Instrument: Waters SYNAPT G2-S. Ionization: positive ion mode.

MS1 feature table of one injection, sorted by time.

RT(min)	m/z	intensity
6.04	212.089	3.8e2
6.08	337.083	5.8e2
6.09	237.052	5.7e2
6.09	761.186	7.5e2
6.09	515.517	4.9e2
6.09	949.239	8.3e2
6.09	910.215	5.0e2
6.10	195.156	4.6e2
6.10	799.217	4.0e2
6.10	459.457	4.7e2
6.10	132.015	4.1e2
6.10	279.124	3.7e2
6.11	253.024	4.8e2
6.11	1096.263	4.8e2
6.11	761.195	4.0e2
6.12	161.048	7.1e2
6.12	762.188	5.2e2
6.12	1097.276	5.9e2
6.12	1130.269	5.5e2
6.12	279.087	4.0e2
6.12	874.232	6.6e2
6.12	1022.261	6.4e2
6.12	537.140	4.3e2
6.12	835.211	3.9e2
6.13	240.262	5.1e2
6.13	411.095	4.2e2
6.13	192.071	3.9e2
6.13	710.172	3.9e2
6.13	910.208	3.9e2
6.13	832.217	4.5e2
6.13	219.007	4.0e2
6.14	279.129	7.3e2
6.14	875.221	5.7e2
6.14	1022.244	4.6e2
6.14	1057.237	4.0e2
6.15	947.235	6.7e2
6.15	250.071	6.4e2
6.15	515.517	5.5e2
6.16	983.229	4.9e2
6.16	1131.263	4.7e2
6.16	835.190	3.8e2
6.16	182.186	8.4e2
6.16	1054.247	7.5e2
6.16	1021.255	7.0e2
6.17	687.170	7.6e2
6.17	908.206	6.9e2
6.17	799.209	4.8e2
6.18	1097.269	5.5e2
6.19	950.245	4.7e2
6.19	161.048	4.4e2
6.19	486.479	5.1e2
6.19	173.059	4.7e2
6.21	212.133	4.1e2
6.21	237.050	5.2e2
6.23	1129.270	5.3e2
6.23	427.063	4.3e2
6.27	1055.247	7.1e2
6.29	1057.252	5.2e2
6.29	762.184	4.9e2
6.29	262.056	4.9e2
6.29	536.142	7.3e2
6.29	1023.255	6.8e2
6.29	515.518	4.9e2
6.29	1096.274	4.8e2
6.29	150.023	4.0e2
6.29	835.213	3.9e2
6.29	948.245	8.6e2
6.29	237.052	7.6e2
6.30	1056.243	8.0e2
6.30	1130.265	5.2e2
6.30	910.221	3.8e2
6.30	214.247	6.1e2
6.32	834.210	7.4e2
6.32	1024.256	5.5e2
6.32	1057.243	5.4e2
6.32	612.159	5.3e2
6.32	537.142	4.1e2
6.32	1098.267	4.0e2
6.32	221.075	3.8e2
6.33	873.227	8.2e2
6.33	161.049	4.1e2
6.34	982.238	6.1e2
6.34	688.171	6.3e2
6.35	835.200	8.6e2
6.35	262.052	5.4e2
6.35	1097.268	4.4e2
6.37	337.085	5.0e2
6.37	910.208	4.2e2
6.37	1056.250	5.9e2
6.37	515.515	4.2e2
6.37	237.057	4.1e2
6.37	455.104	3.8e2
6.38	761.181	7.7e2
6.38	361.080	6.9e2
6.38	950.235	5.5e2
6.38	252.027	4.3e2
6.41	687.174	7.6e2
6.42	909.211	6.1e2
6.42	611.158	8.1e2
6.42	237.050	5.5e2
6.42	427.065	4.5e2
6.43	411.093	5.4e2
6.43	279.129	5.3e2
6.43	471.072	3.9e2
6.46	297.138	5.6e2
6.46	762.191	5.0e2
6.46	984.230	5.0e2
6.46	1130.259	4.0e2
6.46	949.240	6.7e2
6.49	459.457	4.5e2
6.49	875.236	3.7e2
6.49	1022.266	6.0e2
6.49	354.156	5.0e2
6.49	219.009	4.5e2
6.49	612.156	6.7e2
6.50	262.054	6.8e2
6.50	950.245	3.9e2
6.50	1054.241	6.0e2
6.50	237.053	5.7e2
6.50	251.066	3.8e2
6.51	361.080	5.0e2
6.51	687.176	4.2e2
6.51	136.011	4.2e2
6.52	1055.247	6.6e2
6.52	79.055	4.1e2
6.54	983.231	5.6e2
6.54	240.262	5.4e2
6.55	875.221	6.8e2
6.55	1021.262	6.8e2
6.55	337.084	5.3e2
6.55	297.141	4.4e2
6.55	1097.275	4.1e2
6.57	949.232	4.8e2
6.59	908.228	4.6e2
6.60	98.975	5.5e2
6.60	761.196	5.3e2
6.60	982.231	8.6e2
6.60	279.128	5.8e2
6.61	909.215	5.3e2
6.61	536.146	4.9e2
6.61	1057.249	4.3e2
6.62	612.152	4.4e2
6.63	237.054	3.9e2
6.63	329.001	3.8e2
6.63	761.175	4.6e2
6.63	948.235	7.1e2
6.63	486.487	4.8e2
6.64	981.221	5.5e2
6.64	134.025	4.4e2
6.64	1056.235	3.9e2
6.64	983.232	5.4e2
6.65	835.199	6.5e2
6.65	136.009	4.5e2
6.65	515.512	4.2e2
6.65	107.015	4.1e2
6.65	1021.260	5.9e2
6.65	161.047	4.7e2
6.65	347.169	5.5e2
6.65	762.185	4.0e2
6.66	1056.246	6.3e2
6.66	219.008	4.0e2
6.66	252.028	5.2e2
6.66	429.105	4.9e2
6.66	1054.249	6.3e2
6.66	515.521	4.0e2
6.66	362.357	3.8e2
6.67	250.075	3.8e2
6.67	267.763	4.4e2
6.68	240.262	5.7e2
6.69	949.242	6.3e2
6.75	612.151	4.5e2
6.75	515.515	4.4e2
6.75	212.133	3.7e2
6.75	836.203	4.1e2
6.75	983.237	3.8e2
6.76	1096.274	4.6e2
6.76	324.183	4.4e2
6.78	279.127	6.1e2
6.78	364.176	4.1e2
6.80	445.076	4.4e2
6.80	948.242	5.1e2
6.80	908.206	4.9e2
6.80	1023.258	4.8e2
6.81	982.230	8.7e2
6.81	874.220	5.8e2
6.81	949.232	4.5e2
6.82	835.203	6.0e2
6.82	536.141	6.0e2
6.82	221.076	3.8e2
6.82	1129.264	3.8e2
6.82	799.210	4.2e2
6.82	263.099	7.6e2
6.82	873.225	6.4e2
6.82	447.116	4.1e2
6.83	1056.249	5.2e2
6.83	337.085	4.9e2
6.83	906.206	4.1e2
6.83	237.052	7.8e2
6.83	132.015	4.5e2
6.84	980.240	5.1e2
6.85	688.168	4.0e2
6.85	1021.270	4.0e2
6.85	262.054	6.1e2
6.85	1096.272	4.3e2
6.85	1054.247	6.3e2
6.85	874.226	5.1e2
6.86	1023.267	3.7e2
6.86	981.232	8.8e2
6.86	761.183	6.8e2
6.87	161.047	4.9e2
6.87	176.070	4.5e2
6.87	947.239	7.1e2
6.87	279.128	4.9e2
6.87	1097.264	3.8e2
6.87	1055.248	7.5e2
6.87	354.156	4.3e2
6.88	908.225	5.6e2
6.88	910.207	4.3e2
6.89	873.230	5.6e2
6.89	107.014	5.3e2
6.91	455.102	4.7e2
6.94	427.066	4.7e2
6.96	267.763	4.5e2
6.98	163.038	7.3e2
6.98	237.050	4.8e2
6.98	240.261	4.6e2
6.98	1057.248	4.5e2
7.00	136.010	4.6e2
7.00	214.247	5.2e2
7.00	687.166	6.5e2
7.00	337.081	4.2e2
7.00	459.456	4.2e2
7.00	362.356	3.8e2
7.01	347.169	4.6e2
7.02	1022.252	5.2e2
7.02	429.104	5.1e2
7.02	262.053	5.9e2
7.02	161.058	4.2e2
7.03	237.056	5.3e2
7.03	612.158	5.2e2
7.03	980.241	4.5e2
7.04	237.052	8.2e2
7.04	1056.245	5.8e2
7.04	875.219	5.5e2
7.04	947.241	7.2e2
7.04	205.083	4.4e2
7.04	1128.258	4.3e2
7.04	310.805	5.0e2
7.04	324.184	4.7e2
7.05	212.089	4.2e2
7.05	117.998	4.1e2
7.05	253.025	6.9e2
7.05	361.080	6.8e2
7.05	136.012	5.1e2
7.05	237.049	4.8e2
7.05	212.133	4.0e2
7.05	182.186	5.9e2
7.05	427.061	5.2e2
7.07	908.203	4.9e2
7.08	873.230	4.6e2
7.09	173.172	3.9e2
7.09	486.482	7.5e2
7.09	337.084	6.1e2
7.09	515.514	4.3e2
7.10	1054.244	5.1e2
7.10	262.057	5.0e2
7.10	132.015	4.5e2
7.10	336.990	4.1e2
7.10	980.244	3.7e2
7.12	81.070	5.4e2
7.12	238.018	4.5e2
7.13	471.070	5.2e2
7.13	221.077	4.1e2
7.16	908.220	6.4e2
7.18	173.059	7.0e2
7.18	427.068	5.6e2
7.18	1021.249	4.5e2
7.20	161.060	4.1e2
7.20	761.183	6.4e2
7.20	310.805	3.8e2
7.21	337.089	5.6e2
7.21	949.241	4.7e2
7.21	873.221	4.5e2
7.21	515.516	4.2e2
7.21	1022.251	5.3e2
7.21	833.211	6.6e2
7.21	1022.261	4.4e2
7.21	983.228	4.1e2
7.22	906.226	6.0e2
7.22	1056.241	5.3e2
7.24	192.072	3.9e2
7.26	276.278	4.0e2
7.26	298.168	3.9e2
7.26	337.084	6.1e2
7.26	289.285	3.8e2
7.27	458.453	7.8e2
7.27	98.974	6.4e2
7.27	1054.245	5.3e2
7.27	310.804	5.2e2
7.27	511.068	3.9e2
7.27	284.321	6.3e2
7.27	163.038	6.1e2
7.27	147.044	6.1e2
7.28	1023.252	4.5e2
7.28	417.049	4.3e2
7.28	364.175	4.0e2
7.30	281.144	4.1e2
7.30	907.216	8.7e2
7.30	240.261	4.3e2
7.31	981.235	7.6e2
7.31	101.004	4.9e2
7.32	760.172	4.9e2
7.32	1056.246	4.7e2
7.32	233.076	4.5e2
7.32	486.485	4.3e2
7.32	322.168	4.3e2
7.32	980.242	4.9e2
7.33	982.228	6.2e2
7.33	284.320	5.3e2
7.33	147.043	4.1e2
7.33	1128.257	4.4e2
7.33	874.230	3.8e2
7.35	279.128	6.5e2
7.35	835.199	6.5e2
7.35	136.010	5.2e2
7.35	981.226	6.2e2
7.36	364.173	3.9e2
7.41	337.088	4.6e2
7.43	182.186	5.5e2
7.43	132.015	5.0e2
7.43	1055.245	4.7e2
7.43	262.052	4.3e2
7.43	361.082	7.6e2
7.43	136.008	4.0e2
7.44	163.039	6.8e2
7.44	980.234	5.7e2
7.44	253.025	4.3e2
7.45	834.210	5.9e2
7.45	1054.253	4.0e2
7.46	514.513	8.6e2
7.47	262.054	6.4e2
7.48	761.179	4.3e2
7.48	906.222	7.2e2
7.48	947.240	5.0e2
7.48	1021.265	3.9e2
7.49	909.215	3.9e2
7.50	237.051	8.5e2
7.50	511.070	4.4e2
7.50	471.072	4.1e2
7.50	381.126	4.1e2
7.50	983.234	4.6e2
7.50	354.156	5.8e2
7.51	411.094	7.2e2
7.51	334.325	7.0e2
7.51	686.177	5.8e2
7.51	107.015	5.4e2
7.52	981.241	5.6e2
7.52	337.087	5.0e2
7.52	253.029	4.6e2
7.52	255.128	5.2e2
7.52	908.225	5.3e2
7.52	906.230	4.4e2
7.53	980.227	5.8e2
7.53	514.508	5.8e2
7.53	347.168	5.0e2
7.53	240.260	4.3e2
7.53	761.185	6.8e2
7.53	79.054	4.7e2
7.53	237.059	3.9e2
7.55	515.514	3.9e2
7.55	908.223	6.0e2
7.55	982.220	5.6e2
7.55	427.066	5.4e2
7.56	873.224	5.2e2
7.56	237.048	5.0e2
7.56	981.229	7.6e2
7.57	948.242	4.7e2
7.57	536.140	4.2e2
7.59	173.058	6.2e2
7.62	337.083	8.0e2
7.62	305.293	7.0e2
7.62	136.011	4.0e2
7.64	612.152	5.5e2
7.64	240.261	4.1e2
7.65	874.225	4.4e2
7.65	194.972	4.4e2
7.65	1021.254	4.2e2
7.65	906.214	7.5e2
7.66	255.129	4.4e2
7.66	147.044	4.3e2
7.67	511.071	4.4e2
7.67	455.095	4.0e2
7.67	79.054	4.5e2
7.67	511.066	4.0e2
7.68	458.453	8.6e2
7.68	834.192	8.4e2
7.68	152.115	4.5e2
7.68	269.108	4.3e2
7.69	1054.244	4.6e2
7.71	161.047	4.7e2
